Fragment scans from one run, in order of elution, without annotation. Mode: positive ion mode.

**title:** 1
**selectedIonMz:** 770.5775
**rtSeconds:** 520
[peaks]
181.1610 = 18
184.0746 = 45
245.2247 = 10
261.2183 = 9
273.2198 = 10
278.2474 = 31
279.2480 = 9
282.2791 = 7
290.2467 = 100
291.2376 = 24
300.2889 = 21
308.2607 = 26
309.2628 = 6
376.3185 = 9
392.3568 = 8
560.5003 = 6
572.4990 = 35
573.5093 = 13
590.5204 = 46
591.5106 = 19
613.5241 = 10
752.5782 = 8

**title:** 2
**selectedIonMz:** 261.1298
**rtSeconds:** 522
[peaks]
122.0551 = 32
124.0014 = 5
124.0411 = 13
154.0807 = 11
177.1607 = 11
182.0808 = 36
191.0981 = 3
203.0511 = 8
259.1201 = 8
261.1299 = 100

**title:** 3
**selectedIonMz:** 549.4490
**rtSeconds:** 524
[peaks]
95.0844 = 5
105.0695 = 9
147.1119 = 8
150.1403 = 5
157.0993 = 5
165.0900 = 4
175.0766 = 5
184.0772 = 6
185.1315 = 5
193.0073 = 5
215.0779 = 4
215.1110 = 6
254.1350 = 4
254.2025 = 4
282.2782 = 8
295.1597 = 4
390.2317 = 5
391.9954 = 4
509.4186 = 5
533.3992 = 4
547.4462 = 6
549.4517 = 100

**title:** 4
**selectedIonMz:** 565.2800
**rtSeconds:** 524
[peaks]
118.0669 = 5
123.0010 = 4
141.0900 = 4
165.1271 = 4
181.0411 = 4
184.0659 = 4
189.1639 = 6
203.1420 = 4
209.1195 = 6
224.1213 = 5
251.0392 = 5
312.3426 = 4
327.3341 = 5
330.0945 = 5
353.2352 = 4
400.3317 = 5
411.3674 = 6
463.2115 = 5
478.3025 = 5
501.2174 = 6
529.4575 = 4
565.2803 = 100

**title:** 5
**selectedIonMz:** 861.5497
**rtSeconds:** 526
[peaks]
163.1088 = 10
267.1214 = 7
415.1745 = 94
416.1799 = 28
417.1860 = 6
471.2382 = 100
472.2387 = 23
473.2505 = 6
527.2996 = 94
528.3026 = 34
563.2275 = 20
564.2303 = 11
581.2380 = 21
619.2902 = 19
620.2913 = 6
637.3001 = 7
675.3494 = 17
676.3684 = 8
693.3526 = 6
731.4112 = 13
732.4157 = 6
861.5550 = 21

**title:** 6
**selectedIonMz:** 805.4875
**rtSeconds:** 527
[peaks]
149.0526 = 11
163.1076 = 25
183.1141 = 9
184.0740 = 100
185.0723 = 22
199.1063 = 11
220.1694 = 11
249.1240 = 9
250.2580 = 10
311.1250 = 14
363.0931 = 10
369.2298 = 9
415.1710 = 60
416.1749 = 26
416.2308 = 11
471.2379 = 66
472.2408 = 19
527.2940 = 36
528.2997 = 18
563.2307 = 11
731.4167 = 16
803.5789 = 15

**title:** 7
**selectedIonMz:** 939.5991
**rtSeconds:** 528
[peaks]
101.0725 = 3
145.0718 = 3
189.1393 = 3
225.1628 = 4
258.1327 = 4
264.1602 = 4
330.1727 = 4
339.1366 = 4
359.2165 = 3
430.3986 = 4
457.1400 = 4
458.3902 = 3
459.2519 = 3
472.2408 = 4
528.2680 = 3
578.2260 = 3
611.2742 = 4
625.2640 = 3
626.2565 = 4
639.3163 = 4
937.5989 = 4
939.5970 = 100

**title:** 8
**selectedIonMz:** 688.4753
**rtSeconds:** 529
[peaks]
216.1364 = 5
234.1468 = 4
244.1323 = 5
245.1350 = 5
251.0903 = 7
262.1274 = 3
263.1469 = 3
290.1393 = 5
308.1482 = 18
404.2072 = 3
446.2690 = 3
516.3294 = 8
517.3222 = 3
574.3210 = 2
576.3509 = 10
577.3548 = 4
628.4556 = 22
629.4528 = 6
632.4511 = 3
686.4565 = 9
686.5015 = 4
688.4719 = 100

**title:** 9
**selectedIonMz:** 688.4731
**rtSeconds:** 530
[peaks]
109.0985 = 23
216.1442 = 29
244.1290 = 22
262.1446 = 26
290.1360 = 22
300.2012 = 19
305.1758 = 18
306.1353 = 18
308.1492 = 57
309.1523 = 24
361.1999 = 21
400.2442 = 24
404.2138 = 29
433.2548 = 31
516.3254 = 79
572.4295 = 19
576.3405 = 54
577.3487 = 22
628.4583 = 89
629.4543 = 54
686.4521 = 64
686.4893 = 100

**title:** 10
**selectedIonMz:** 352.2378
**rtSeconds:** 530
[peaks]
107.0853 = 9
109.1053 = 14
119.0845 = 10
120.0571 = 11
135.0795 = 10
163.0893 = 4
164.1038 = 6
184.0668 = 9
199.1219 = 9
205.1939 = 13
212.0766 = 51
213.0913 = 7
224.0854 = 14
252.1163 = 6
266.1438 = 10
282.1593 = 100
283.1592 = 14
294.1547 = 6
308.1642 = 10
336.2018 = 7
352.2350 = 97

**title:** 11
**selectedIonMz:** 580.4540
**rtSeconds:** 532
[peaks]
150.0891 = 16
163.1100 = 25
165.1204 = 7
175.0757 = 6
190.0979 = 10
190.1179 = 24
190.1478 = 5
191.1095 = 7
192.1393 = 41
193.1447 = 8
218.1165 = 15
220.0943 = 29
221.0968 = 11
234.1101 = 7
235.1118 = 7
236.1266 = 20
246.1064 = 7
252.1164 = 6
262.1067 = 32
263.1129 = 6
264.1223 = 100
265.1221 = 10

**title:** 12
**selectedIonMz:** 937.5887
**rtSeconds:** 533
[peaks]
145.0981 = 4
170.0799 = 3
177.0870 = 3
180.0462 = 3
314.2859 = 5
432.1295 = 3
474.1891 = 3
553.2432 = 4
577.2516 = 3
610.2397 = 3
659.3387 = 3
659.3727 = 5
681.3503 = 10
681.4775 = 4
682.3336 = 3
917.5114 = 5
921.5568 = 4
933.5786 = 6
935.5048 = 5
935.5688 = 5
935.6627 = 4
937.5872 = 100

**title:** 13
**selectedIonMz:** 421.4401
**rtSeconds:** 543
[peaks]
123.1163 = 23
130.0711 = 13
131.0857 = 18
135.1149 = 12
137.0981 = 18
153.0538 = 100
154.0593 = 20
165.0538 = 17
176.1521 = 12
185.1339 = 12
191.1800 = 17
215.1347 = 13
226.1900 = 12
232.0829 = 17
234.9105 = 13
235.2432 = 13
258.2135 = 12
270.2469 = 11
373.3317 = 13
387.3364 = 12
404.3451 = 14
419.3384 = 20

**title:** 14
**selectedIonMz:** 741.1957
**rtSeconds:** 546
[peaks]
116.1070 = 19
147.0471 = 34
168.0497 = 23
195.0034 = 25
207.0284 = 39
213.1216 = 20
221.0832 = 34
225.0436 = 60
245.2344 = 20
266.9964 = 30
281.0499 = 89
282.0484 = 41
285.0041 = 31
287.0016 = 19
299.0586 = 100
341.0208 = 47
342.0196 = 22
355.0716 = 28
359.0238 = 23
415.0361 = 38
419.0099 = 20
544.5082 = 21

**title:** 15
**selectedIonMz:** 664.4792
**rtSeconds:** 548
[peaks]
216.1369 = 10
232.1289 = 13
260.1243 = 10
262.1413 = 12
278.1369 = 15
306.1367 = 16
324.1542 = 14
334.1991 = 9
380.2020 = 34
391.2785 = 9
396.2345 = 14
398.2382 = 9
440.2212 = 26
492.3486 = 13
493.3282 = 10
508.3577 = 18
552.3587 = 83
622.0359 = 9
661.4234 = 9
661.4595 = 11
662.5016 = 46
664.4860 = 100

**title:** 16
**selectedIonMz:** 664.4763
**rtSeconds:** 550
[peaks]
162.1045 = 12
177.0519 = 15
223.1342 = 10
232.0943 = 12
250.1502 = 15
260.1316 = 19
278.1355 = 18
324.1406 = 24
325.1319 = 10
351.1186 = 15
380.2045 = 12
440.2196 = 18
450.2851 = 14
492.3301 = 28
506.3372 = 11
510.3591 = 15
550.3713 = 16
552.3495 = 59
553.3638 = 19
662.4819 = 17
662.5064 = 19
664.4714 = 100

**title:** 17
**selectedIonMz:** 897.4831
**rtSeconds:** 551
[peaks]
107.0526 = 6
149.0552 = 7
163.1100 = 25
184.0727 = 5
205.1232 = 7
217.1021 = 11
279.0318 = 6
296.1385 = 5
415.1716 = 24
429.3747 = 7
430.3785 = 7
471.2416 = 9
518.2918 = 7
563.2244 = 100
564.2302 = 12
565.2315 = 10
619.2888 = 43
620.2914 = 19
671.4698 = 7
675.3477 = 24
676.3530 = 24
732.4256 = 6

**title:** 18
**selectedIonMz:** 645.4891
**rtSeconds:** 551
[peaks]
95.0510 = 4
116.0512 = 4
177.0879 = 100
178.0935 = 10
193.1164 = 18
194.1192 = 12
235.1583 = 5
265.1781 = 11
267.1749 = 4
269.1556 = 4
309.2041 = 21
310.2047 = 10
337.2352 = 19
367.2187 = 4
367.3039 = 3
377.3178 = 4
378.2247 = 4
425.3275 = 4
464.3430 = 4
469.3538 = 10
470.3531 = 7
559.3993 = 5

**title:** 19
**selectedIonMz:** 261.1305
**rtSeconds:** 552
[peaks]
121.0410 = 7
131.0721 = 9
150.0717 = 8
160.0865 = 12
172.0695 = 10
186.1240 = 4
261.1298 = 100

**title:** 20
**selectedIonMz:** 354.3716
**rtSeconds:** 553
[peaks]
100.0725 = 8
102.0916 = 12
116.1085 = 14
127.1232 = 9
163.1477 = 8
196.7943 = 6
224.1213 = 6
228.0422 = 9
270.2800 = 6
297.1319 = 6
352.3564 = 8
354.3721 = 100

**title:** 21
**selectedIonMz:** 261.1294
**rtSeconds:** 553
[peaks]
107.0918 = 8
184.0931 = 4
188.0839 = 6
261.1264 = 100

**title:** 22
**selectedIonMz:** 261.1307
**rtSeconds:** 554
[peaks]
133.1046 = 10
134.9456 = 27
156.0809 = 12
185.0475 = 12
203.0442 = 12
261.1308 = 100

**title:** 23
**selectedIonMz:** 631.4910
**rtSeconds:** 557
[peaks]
179.0751 = 5
189.1434 = 6
190.1063 = 5
211.0919 = 12
221.0423 = 8
231.0971 = 5
235.0973 = 5
265.1919 = 8
274.1403 = 6
283.1802 = 5
319.2239 = 5
319.3505 = 5
351.1696 = 11
351.2150 = 9
376.2440 = 6
407.4167 = 7
521.3083 = 21
531.4781 = 6
613.4233 = 6
628.4709 = 6
629.6269 = 5
631.4883 = 100

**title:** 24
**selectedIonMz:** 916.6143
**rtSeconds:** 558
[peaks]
163.0717 = 6
189.1232 = 6
203.1029 = 5
286.1764 = 8
291.1911 = 6
314.1677 = 5
332.1830 = 7
342.1672 = 6
378.1992 = 19
379.1987 = 9
514.3735 = 6
563.2399 = 7
606.2427 = 8
609.2911 = 6
623.2597 = 11
637.2725 = 7
639.2854 = 6
719.3526 = 5
856.5928 = 20
857.6018 = 9
914.6086 = 7
916.6129 = 100

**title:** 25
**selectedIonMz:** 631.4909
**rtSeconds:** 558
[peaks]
134.0764 = 7
179.0439 = 5
191.1303 = 6
211.0896 = 7
265.1902 = 7
279.2360 = 6
319.2251 = 18
320.2097 = 7
331.2283 = 6
337.2844 = 7
351.2126 = 14
351.2509 = 13
352.1804 = 6
357.2681 = 6
365.2749 = 6
375.2509 = 15
376.2497 = 8
379.3162 = 5
526.2283 = 6
628.6052 = 5
629.4935 = 5
631.4880 = 100

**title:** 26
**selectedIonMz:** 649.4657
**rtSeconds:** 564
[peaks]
143.0974 = 9
195.0630 = 9
197.0518 = 8
213.0762 = 43
220.1432 = 13
244.1347 = 10
266.1741 = 13
365.1851 = 13
365.2458 = 11
406.1909 = 10
423.1970 = 13
477.3101 = 11
478.3140 = 10
535.3187 = 27
536.2968 = 8
537.3442 = 22
589.4417 = 26
590.4366 = 13
590.5975 = 8
647.4409 = 56
647.5156 = 19
649.4675 = 100

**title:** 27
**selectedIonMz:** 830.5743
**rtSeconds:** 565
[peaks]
117.0726 = 7
121.1072 = 8
133.0998 = 7
182.1163 = 7
184.0763 = 8
243.1010 = 7
259.0935 = 7
270.1548 = 7
334.1647 = 9
338.1501 = 8
369.2120 = 9
415.2246 = 9
658.4429 = 10
659.4339 = 8
768.5601 = 11
770.5583 = 27
771.4528 = 7
771.5511 = 9
827.6583 = 7
828.1490 = 9
828.5684 = 16
830.5817 = 100

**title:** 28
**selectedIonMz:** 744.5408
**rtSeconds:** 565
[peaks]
167.0635 = 4
204.0848 = 3
208.2084 = 17
210.2210 = 5
234.1487 = 6
236.2421 = 4
251.0968 = 3
308.1521 = 11
309.1602 = 6
334.2106 = 5
412.6537 = 4
507.4092 = 3
546.5297 = 5
564.5230 = 4
572.3940 = 14
630.4017 = 6
632.4115 = 7
684.4660 = 4
684.5311 = 18
685.5201 = 8
742.5347 = 11
744.5417 = 100

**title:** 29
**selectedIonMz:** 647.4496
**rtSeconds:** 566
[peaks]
119.0510 = 10
157.1050 = 14
165.0555 = 40
177.1657 = 11
193.0314 = 10
194.1233 = 15
211.0411 = 10
211.0613 = 26
226.1361 = 10
245.1185 = 12
291.1962 = 12
363.1713 = 18
423.1983 = 10
474.2864 = 17
475.3134 = 11
476.3095 = 14
479.4430 = 13
535.3149 = 23
587.4240 = 32
588.4390 = 12
645.4652 = 11
647.4504 = 100

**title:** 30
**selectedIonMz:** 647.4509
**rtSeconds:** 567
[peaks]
107.0842 = 10
121.0648 = 12
189.1314 = 7
194.0471 = 8
211.0642 = 23
280.1938 = 7
294.1364 = 8
310.3280 = 7
318.3200 = 7
323.1783 = 11
339.2806 = 7
363.1777 = 22
406.2304 = 7
423.1973 = 10
474.2979 = 9
476.3133 = 10
535.3325 = 42
537.3605 = 12
587.4390 = 20
588.4160 = 15
645.5005 = 10
647.4529 = 100

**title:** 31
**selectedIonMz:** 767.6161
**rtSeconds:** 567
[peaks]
99.0452 = 13
235.1278 = 12
237.1047 = 12
241.1124 = 13
241.1575 = 14
251.0929 = 44
264.1285 = 11
277.1207 = 13
283.1485 = 12
290.1352 = 22
299.1919 = 15
308.1451 = 100
309.1488 = 46
340.2059 = 20
420.2785 = 15
549.3777 = 12
583.6255 = 12
692.4774 = 13
749.5831 = 12
764.4910 = 21
765.5652 = 18
767.6207 = 14

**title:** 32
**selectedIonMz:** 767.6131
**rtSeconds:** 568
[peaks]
144.1815 = 17
149.1228 = 23
189.0935 = 16
197.1336 = 14
243.1859 = 15
251.0514 = 15
251.0883 = 22
262.1416 = 36
267.1765 = 14
291.1442 = 14
306.1330 = 38
308.1530 = 100
309.1261 = 16
309.1610 = 17
310.1028 = 19
319.0875 = 16
441.1776 = 15
443.5201 = 14
599.4382 = 14
764.5076 = 19
765.5327 = 14
767.6077 = 26

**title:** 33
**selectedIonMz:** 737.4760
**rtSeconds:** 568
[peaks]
121.0591 = 3
140.0752 = 3
143.1010 = 2
161.1278 = 2
177.1207 = 2
203.1851 = 2
207.1324 = 2
215.1481 = 2
216.1363 = 2
222.1565 = 2
288.1182 = 2
306.2375 = 2
308.1468 = 19
313.2799 = 2
386.0461 = 2
437.3543 = 2
538.3870 = 2
657.4490 = 2
680.5516 = 2
708.4078 = 2
734.6050 = 2
737.4760 = 100

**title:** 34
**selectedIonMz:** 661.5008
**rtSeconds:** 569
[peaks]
163.1143 = 16
195.0040 = 8
232.1300 = 9
235.1350 = 10
243.1025 = 11
270.2327 = 9
275.1459 = 9
297.1996 = 8
303.2124 = 13
325.1979 = 9
349.2422 = 30
350.2485 = 16
384.1445 = 9
405.2731 = 9
406.2534 = 10
436.3516 = 9
547.3924 = 9
582.4556 = 9
645.6586 = 8
658.4945 = 13
659.5045 = 19
661.4988 = 100

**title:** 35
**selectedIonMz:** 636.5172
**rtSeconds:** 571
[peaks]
105.0658 = 7
121.1012 = 9
137.0555 = 11
145.1070 = 8
150.0912 = 46
163.1084 = 11
190.1255 = 15
192.1372 = 13
216.1063 = 8
218.1186 = 22
219.1108 = 8
220.0992 = 32
221.1050 = 18
236.1270 = 17
238.1043 = 10
238.1374 = 9
252.1213 = 10
262.1066 = 81
263.1115 = 12
264.1243 = 100
265.1302 = 33
310.3312 = 8

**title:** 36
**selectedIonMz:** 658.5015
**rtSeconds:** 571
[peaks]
119.0888 = 3
137.1299 = 3
138.1343 = 3
221.0412 = 3
225.0568 = 3
319.2305 = 2
334.1890 = 3
379.1994 = 4
417.2661 = 3
432.2332 = 10
433.2486 = 3
434.2478 = 11
435.2291 = 3
491.0737 = 3
544.3594 = 24
545.3652 = 10
546.2456 = 3
546.3771 = 40
547.3757 = 12
629.5370 = 3
656.4836 = 39
658.5001 = 100

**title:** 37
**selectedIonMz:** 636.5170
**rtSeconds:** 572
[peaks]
111.0802 = 5
121.0753 = 5
150.0901 = 9
165.1247 = 7
190.1179 = 17
191.1250 = 9
192.1346 = 38
216.1043 = 8
218.1165 = 19
220.0938 = 40
225.0793 = 6
236.1279 = 24
237.1189 = 5
247.1153 = 6
262.1074 = 29
263.1098 = 11
264.1209 = 100
265.1216 = 10
280.1079 = 7
301.2153 = 5
411.2697 = 5
599.4613 = 6

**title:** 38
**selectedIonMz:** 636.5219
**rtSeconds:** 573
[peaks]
147.1115 = 4
150.0919 = 10
151.0995 = 5
163.1092 = 13
165.1232 = 5
177.1253 = 4
183.1069 = 3
190.1227 = 20
190.1470 = 5
191.1270 = 4
192.1362 = 29
193.1386 = 7
205.1085 = 4
218.1124 = 12
220.1273 = 3
236.1261 = 21
237.1290 = 3
246.1092 = 4
262.1064 = 12
264.1221 = 100
265.1237 = 15
282.1342 = 11

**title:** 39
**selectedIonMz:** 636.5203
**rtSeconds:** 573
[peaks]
123.0769 = 6
150.0914 = 19
163.1096 = 16
190.1235 = 29
191.1291 = 17
192.1371 = 37
208.1322 = 6
218.1213 = 18
219.1758 = 5
236.1295 = 22
237.1570 = 6
251.0977 = 6
262.1123 = 7
264.1183 = 100
264.2170 = 7
265.1261 = 31
266.1337 = 7
282.1261 = 6
296.2270 = 6
318.2514 = 6
353.1806 = 8
633.4874 = 8

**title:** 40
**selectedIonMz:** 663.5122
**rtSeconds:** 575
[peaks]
111.0526 = 11
155.0090 = 11
165.0897 = 14
167.0808 = 10
173.0770 = 29
175.1392 = 12
177.0415 = 13
178.0520 = 12
198.0808 = 11
207.1038 = 11
222.1484 = 11
225.0705 = 21
225.1187 = 12
227.0875 = 11
267.0781 = 10
335.1935 = 12
397.1618 = 12
563.4315 = 11
622.0009 = 11
659.4921 = 15
661.5006 = 37
663.5152 = 100

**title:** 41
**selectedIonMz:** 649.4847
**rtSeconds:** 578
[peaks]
97.0986 = 15
113.0762 = 14
168.0277 = 14
192.1363 = 11
193.1053 = 14
200.0760 = 12
219.1379 = 14
220.1478 = 11
231.2030 = 12
237.1113 = 21
239.1864 = 13
272.7533 = 12
279.2375 = 15
328.1849 = 12
384.1993 = 12
426.2003 = 13
433.3004 = 21
439.2044 = 19
468.3561 = 29
551.3273 = 18
647.4265 = 19
649.4787 = 100

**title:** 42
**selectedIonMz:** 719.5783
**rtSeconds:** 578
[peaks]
107.0922 = 9
134.1095 = 6
215.1507 = 6
219.1552 = 6
249.9943 = 5
253.2357 = 6
257.2259 = 6
279.0747 = 5
299.2584 = 5
311.1366 = 5
321.1917 = 7
321.8209 = 6
349.2863 = 6
350.3471 = 7
374.3646 = 5
395.3299 = 5
416.3675 = 6
575.4865 = 6
676.9415 = 5
716.4919 = 5
717.5103 = 8
719.5782 = 100

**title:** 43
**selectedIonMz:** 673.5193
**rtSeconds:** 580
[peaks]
95.0846 = 3
151.1430 = 3
155.0134 = 3
160.1179 = 4
177.0873 = 100
178.0909 = 10
193.1173 = 45
194.1194 = 8
209.1493 = 7
261.2229 = 3
265.1771 = 23
266.1708 = 3
337.2337 = 56
338.2460 = 8
353.2677 = 3
409.2944 = 4
425.3223 = 6
497.3749 = 4
498.3929 = 4
573.4905 = 5
574.4839 = 3
671.5203 = 4

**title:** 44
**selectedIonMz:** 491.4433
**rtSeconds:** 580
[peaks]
163.0437 = 14
164.0383 = 8
178.1288 = 15
181.0457 = 11
190.0364 = 11
239.0970 = 15
273.8023 = 11
277.2413 = 9
287.8004 = 18
315.0714 = 6
318.7594 = 6
318.8004 = 4
361.8161 = 9
367.3925 = 8
368.9975 = 14
378.4066 = 11
406.7885 = 12
416.4211 = 8
440.0089 = 8
489.2602 = 11
489.4370 = 11
491.4387 = 100

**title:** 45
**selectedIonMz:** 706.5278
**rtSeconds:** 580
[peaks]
149.1299 = 40
157.0981 = 31
177.0591 = 28
177.0874 = 98
178.0927 = 26
183.1745 = 27
194.1263 = 42
207.0984 = 35
215.1730 = 28
216.1367 = 41
237.2229 = 43
255.2109 = 27
265.1772 = 51
287.8323 = 26
337.2338 = 29
346.2654 = 36
379.2529 = 26
425.2762 = 27
550.4156 = 38
563.4938 = 46
594.4082 = 84
706.5318 = 100

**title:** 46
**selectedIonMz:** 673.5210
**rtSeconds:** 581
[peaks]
115.9649 = 2
133.1037 = 3
177.0881 = 100
178.0936 = 4
193.1195 = 35
194.1181 = 3
209.1508 = 4
249.1464 = 3
265.1764 = 23
317.2446 = 2
337.2355 = 40
338.2357 = 7
339.2460 = 2
353.2649 = 4
378.3136 = 3
409.2881 = 3
425.3269 = 5
426.3247 = 2
497.3849 = 8
573.4849 = 4
575.5166 = 3
671.5016 = 4

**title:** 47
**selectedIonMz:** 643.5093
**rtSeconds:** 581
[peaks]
162.1366 = 2
177.0877 = 100
178.0932 = 5
193.1184 = 24
209.1180 = 2
209.1503 = 3
223.1452 = 2
265.1755 = 6
337.1725 = 2
337.2330 = 49
338.2341 = 13
365.1913 = 6
366.1929 = 3
370.2427 = 2
377.3215 = 2
411.3572 = 2
497.3841 = 16
498.3834 = 3
640.9075 = 4
641.4309 = 3
641.5140 = 6
643.5115 = 4

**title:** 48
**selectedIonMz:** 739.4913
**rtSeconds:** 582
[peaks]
96.0871 = 7
171.1180 = 6
229.1676 = 6
266.1075 = 7
285.2120 = 7
353.1860 = 7
383.2249 = 6
411.3545 = 8
472.3043 = 7
491.3386 = 6
567.3306 = 7
568.3488 = 9
599.5040 = 13
601.5389 = 6
623.4517 = 7
624.3669 = 7
679.4703 = 11
681.7625 = 7
692.4696 = 7
701.4277 = 11
736.5665 = 8
739.4854 = 100

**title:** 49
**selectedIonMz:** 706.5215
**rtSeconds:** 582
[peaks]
95.0717 = 22
121.0985 = 24
123.1170 = 19
125.1292 = 24
148.0753 = 20
160.1175 = 21
177.0874 = 33
295.1057 = 19
298.1476 = 23
310.1287 = 18
313.2900 = 22
377.3176 = 30
409.2804 = 26
425.2616 = 19
438.2776 = 26
483.2696 = 21
548.3983 = 23
576.3996 = 20
594.3945 = 54
595.4115 = 19
703.4868 = 22
706.5192 = 100

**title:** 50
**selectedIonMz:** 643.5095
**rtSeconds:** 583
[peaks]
115.0813 = 3
177.0872 = 100
178.0898 = 12
179.0982 = 3
191.1012 = 5
193.1198 = 69
194.1234 = 8
249.1373 = 3
286.1874 = 2
306.9718 = 3
337.2339 = 49
338.2363 = 10
347.2104 = 3
353.2621 = 4
365.1947 = 16
366.2060 = 5
411.3586 = 3
497.3787 = 11
498.3779 = 10
640.4058 = 4
641.5192 = 4
641.5349 = 4

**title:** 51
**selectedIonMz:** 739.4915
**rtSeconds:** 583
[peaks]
147.1218 = 17
230.1260 = 18
231.1570 = 16
248.1388 = 20
259.1538 = 20
263.2344 = 18
283.2410 = 17
310.1481 = 17
325.2096 = 20
369.1112 = 19
469.3412 = 22
511.2054 = 19
512.2639 = 17
567.3192 = 17
600.5117 = 19
643.4897 = 32
701.4283 = 27
701.4594 = 29
736.6211 = 22
737.5065 = 45
737.5602 = 27
739.4946 = 100

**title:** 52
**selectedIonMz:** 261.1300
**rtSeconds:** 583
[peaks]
115.9647 = 7
136.0799 = 7
173.0801 = 7
178.0965 = 6
184.1031 = 7
189.1405 = 6
203.0525 = 12
205.1292 = 8
210.8868 = 5
215.1610 = 5
216.8930 = 4
217.1056 = 5
220.1700 = 6
245.1044 = 6
246.9152 = 10
256.8681 = 7
259.1233 = 6
261.1306 = 100

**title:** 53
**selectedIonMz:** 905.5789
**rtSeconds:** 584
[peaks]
136.0827 = 4
217.1048 = 6
315.1704 = 5
515.2361 = 5
537.2522 = 4
567.2590 = 47
568.2658 = 7
569.2512 = 8
591.2815 = 5
593.2720 = 8
594.2873 = 4
596.2426 = 6
625.2598 = 6
626.2713 = 31
627.2827 = 74
628.2883 = 21
629.2939 = 10
901.6179 = 5
902.0892 = 7
902.6076 = 14
903.5901 = 7
905.5813 = 100

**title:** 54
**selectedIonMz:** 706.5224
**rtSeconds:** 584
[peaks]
125.0907 = 15
144.0646 = 13
164.1498 = 13
177.0889 = 15
186.1304 = 13
262.1079 = 15
288.1300 = 15
316.1934 = 14
362.1880 = 24
390.2828 = 15
407.3650 = 14
418.2730 = 16
419.2784 = 13
446.3250 = 14
482.2752 = 21
551.8873 = 14
594.4099 = 65
595.4007 = 22
604.4509 = 17
703.5500 = 13
704.4598 = 14
706.5317 = 100

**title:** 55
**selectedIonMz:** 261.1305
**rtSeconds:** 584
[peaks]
116.9760 = 13
124.0836 = 11
134.0998 = 7
149.0273 = 12
149.1080 = 9
189.0922 = 12
210.8711 = 15
259.0578 = 6
259.2240 = 5
261.1301 = 100

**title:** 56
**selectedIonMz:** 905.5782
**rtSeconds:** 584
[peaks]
99.0433 = 22
276.1521 = 21
308.0499 = 23
396.3022 = 28
479.2375 = 21
567.2395 = 44
594.2640 = 20
594.3073 = 28
623.2864 = 38
625.3073 = 21
626.1883 = 31
626.2361 = 21
627.2687 = 100
628.2919 = 46
628.3448 = 23
660.4101 = 21
675.5399 = 21
901.5528 = 23
902.1199 = 34
902.6097 = 30
903.1232 = 22
903.5603 = 55

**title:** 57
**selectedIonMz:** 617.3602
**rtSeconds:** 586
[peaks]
161.0623 = 18
211.1362 = 12
219.1716 = 100
221.1814 = 12
261.2036 = 12
269.2438 = 12
282.1998 = 15
291.1239 = 12
316.0733 = 19
317.0806 = 12
318.0817 = 12
335.1005 = 13
351.1263 = 18
455.9636 = 18
457.9804 = 12
475.1725 = 15
477.9969 = 33
540.0148 = 18
540.0574 = 17
570.3259 = 19
583.5637 = 11
602.0139 = 16

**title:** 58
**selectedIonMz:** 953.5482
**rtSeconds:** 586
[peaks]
149.0566 = 25
191.1890 = 11
205.1256 = 13
219.1018 = 9
267.1211 = 9
287.1657 = 15
415.1214 = 14
415.1734 = 54
563.2260 = 100
564.2383 = 26
619.2942 = 54
620.2997 = 48
675.3568 = 70
676.3448 = 25
711.2979 = 16
729.1854 = 9
729.2794 = 14
731.4059 = 28
732.4199 = 17
785.3198 = 12
785.3846 = 10
880.4948 = 11

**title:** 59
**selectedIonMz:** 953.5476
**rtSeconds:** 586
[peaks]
163.1092 = 22
164.1223 = 11
177.1225 = 11
205.1210 = 19
261.1101 = 9
297.1059 = 10
309.1301 = 9
415.1779 = 12
515.2800 = 8
528.2864 = 9
563.2346 = 70
564.2389 = 25
565.2336 = 17
619.2891 = 100
620.2922 = 36
675.3364 = 19
676.3667 = 29
711.2847 = 15
729.2888 = 15
731.4234 = 34
732.4232 = 30
873.0983 = 9

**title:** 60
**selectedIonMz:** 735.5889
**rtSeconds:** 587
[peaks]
148.0762 = 9
163.1039 = 9
205.1308 = 10
251.1378 = 8
279.1304 = 42
280.1446 = 16
297.1340 = 10
363.2691 = 15
391.2575 = 100
392.2647 = 41
409.2644 = 15
494.4046 = 7
521.3939 = 72
522.3932 = 18
539.4180 = 18
540.3947 = 8
577.4653 = 15
605.4453 = 9
651.5274 = 19
732.4031 = 8
733.4150 = 8
735.5820 = 25

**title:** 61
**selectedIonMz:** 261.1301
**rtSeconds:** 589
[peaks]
151.0271 = 14
184.0951 = 9
186.0543 = 12
186.0987 = 8
201.1162 = 14
202.1298 = 12
220.8661 = 8
230.8762 = 9
231.9001 = 5
233.1689 = 8
244.1353 = 8
261.1305 = 100

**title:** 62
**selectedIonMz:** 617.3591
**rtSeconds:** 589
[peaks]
117.0791 = 7
157.1037 = 8
163.1474 = 7
181.1157 = 6
219.1748 = 100
220.1758 = 7
221.1863 = 9
275.2818 = 6
277.2881 = 7
317.0609 = 6
333.1180 = 40
339.1946 = 8
341.2926 = 6
350.1244 = 7
351.1235 = 21
478.0004 = 13
517.1785 = 7
539.9619 = 7
557.4562 = 7
561.3334 = 10
615.4916 = 11
617.3618 = 14

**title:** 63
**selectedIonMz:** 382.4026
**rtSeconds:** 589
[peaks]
109.0987 = 12
159.1112 = 17
172.1609 = 10
226.0970 = 12
245.9050 = 10
284.2914 = 12
311.1163 = 12
312.3262 = 14
380.2521 = 9
380.3734 = 10
382.3990 = 100

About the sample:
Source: Trachymyrmex septentrionalis fungus garden (with Leucoagaricus fungus)
Mass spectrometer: maXis
Setting: North Carolina (colony collection site)
Material: fungus garden
Latitude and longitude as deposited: 34.58 N, 78.45 W
Method: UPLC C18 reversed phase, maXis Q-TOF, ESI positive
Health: healthy
Extract: dichloromethane-methanol 2:1
Data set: Fungus-growing T. septentrionalis Gardens Extracts LC-MS/MS
